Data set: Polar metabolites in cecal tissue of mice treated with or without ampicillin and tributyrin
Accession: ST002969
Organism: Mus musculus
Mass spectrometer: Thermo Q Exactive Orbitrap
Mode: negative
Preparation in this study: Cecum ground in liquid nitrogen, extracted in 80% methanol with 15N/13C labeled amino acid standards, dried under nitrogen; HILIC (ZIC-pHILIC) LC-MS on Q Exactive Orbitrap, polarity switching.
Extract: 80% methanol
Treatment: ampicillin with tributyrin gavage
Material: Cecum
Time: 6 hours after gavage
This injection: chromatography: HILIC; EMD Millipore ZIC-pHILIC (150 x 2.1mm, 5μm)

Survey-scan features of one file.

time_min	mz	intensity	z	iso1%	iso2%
11.05	309.100	9.9e4	-	-	-
11.05	66.010	8.4e4	-	-	-
11.05	135.030	4.8e4	-	-	-
11.08	122.086	2.8e5	-	-	-
11.08	169.098	2.7e5	1	9	-
11.08	120.070	2.3e5	-	-	-
11.08	142.999	1.2e5	-	-	-
11.08	266.124	8.0e4	-	-	-
11.08	195.051	6.9e4	-	-	-
11.08	118.051	6.1e4	-	-	-
11.08	303.233	4.8e4	-	-	-
11.08	266.089	4.7e4	-	-	-
11.08	178.072	4.6e4	-	-	-
11.08	61.008	4.1e4	-	-	-
11.08	328.045	4.0e4	-	-	-
11.11	149.045	2.4e5	-	-	-
11.11	119.035	2.1e5	-	-	-
11.11	263.161	8.9e4	-	-	-
11.11	288.072	6.9e4	-	-	-
11.11	141.067	6.4e4	-	-	-
11.11	220.083	5.6e4	-	-	-
11.15	281.108	2.5e5	1	13	-
11.15	263.097	1.8e5	-	-	-
11.15	74.025	1.5e5	-	-	-
11.15	201.124	9.5e4	-	-	-
11.15	134.028	4.7e4	-	-	-
11.15	251.097	4.4e4	-	-	-
11.18	190.036	2.0e5	1	11	12
11.18	204.088	5.6e4	-	-	-
11.18	166.018	5.1e4	-	-	-
11.18	353.126	4.2e4	-	-	-
11.21	360.127	9.9e4	-	-	-
11.21	163.025	8.5e4	-	-	-
11.21	159.030	8.2e4	-	-	-
11.24	72.998	1.2e5	-	-	-
11.24	85.004	8.2e4	-	-	-
11.24	129.007	8.2e4	-	-	-
11.27	239.067	6.7e4	-	-	-
11.27	247.093	6.7e4	-	-	-
11.27	393.084	3.9e4	-	-	-
11.28	791.387	3.8e4	1	48	-
11.31	170.021	2.0e5	-	-	-
11.31	196.073	9.9e4	-	-	-
11.31	320.037	9.1e4	-	-	-
11.31	279.009	6.2e4	-	-	-
11.31	395.136	5.9e4	-	-	-
11.31	116.929	5.0e4	-	-	-
11.31	310.097	3.9e4	-	-	-
11.31	184.073	3.7e4	-	-	-
11.31	565.177	4.4e4	1	20	-
11.31	459.221	4.4e4	1	19	3
11.34	226.996	1.3e5	-	-	-
11.34	349.002	6.3e4	-	-	-
11.34	350.072	5.3e4	-	-	-
11.37	112.988	1.6e5	-	-	-
11.37	140.986	1.2e5	-	-	-
11.37	376.118	7.8e4	1	26	-
11.37	225.007	4.8e4	-	-	-
11.40	217.083	1.3e5	-	-	-
11.40	381.121	8.8e4	-	-	-
11.40	130.014	7.8e4	-	-	-
11.40	195.998	7.2e4	-	-	-
11.44	349.125	3.9e4	-	-	-
11.47	146.082	1.7e5	-	-	-
11.47	126.031	1.2e5	-	-	-
11.47	185.093	4.8e4	-	-	-
11.50	142.999	3.8e5	1	7	-
11.50	302.052	2.5e5	1	9	-
11.50	320.062	2.4e5	-	-	-
11.51	473.117	9.2e4	1	21	8
11.53	134.049	2.6e5	-	-	-
11.53	196.023	1.3e5	-	-	-
11.53	125.024	4.6e4	-	-	-
11.60	206.103	2.2e5	1	11	-
11.60	110.025	5.3e4	-	-	-
11.60	59.025	3.7e4	-	-	-
11.60	125.900	3.6e4	-	-	-
11.63	146.082	2.1e5	1	8	-
11.63	131.035	1.7e5	-	-	-
11.63	131.010	1.2e5	-	-	-
11.63	215.033	7.4e4	-	-	-
11.63	308.074	7.3e4	-	-	-
11.63	176.056	6.1e4	-	-	-
11.63	309.102	4.7e4	-	-	-
11.63	137.024	4.0e4	-	-	-
11.66	366.109	2.4e5	-	-	-
11.66	143.035	2.3e5	1	12	-
11.66	114.936	7.3e4	-	-	-
11.66	175.025	4.8e4	-	-	-
11.69	72.998	1.1e5	-	-	-
11.69	187.072	1.1e5	-	-	-
11.69	127.015	9.8e4	-	-	-
11.69	242.052	9.4e4	-	-	-
11.69	100.004	7.8e4	-	-	-
11.69	144.067	6.3e4	-	-	-
11.69	220.018	5.7e4	-	-	-
11.69	278.124	4.8e4	-	-	-
11.69	95.014	4.4e4	-	-	-
11.69	89.052	3.7e4	-	-	-
11.69	159.078	3.6e4	-	-	-
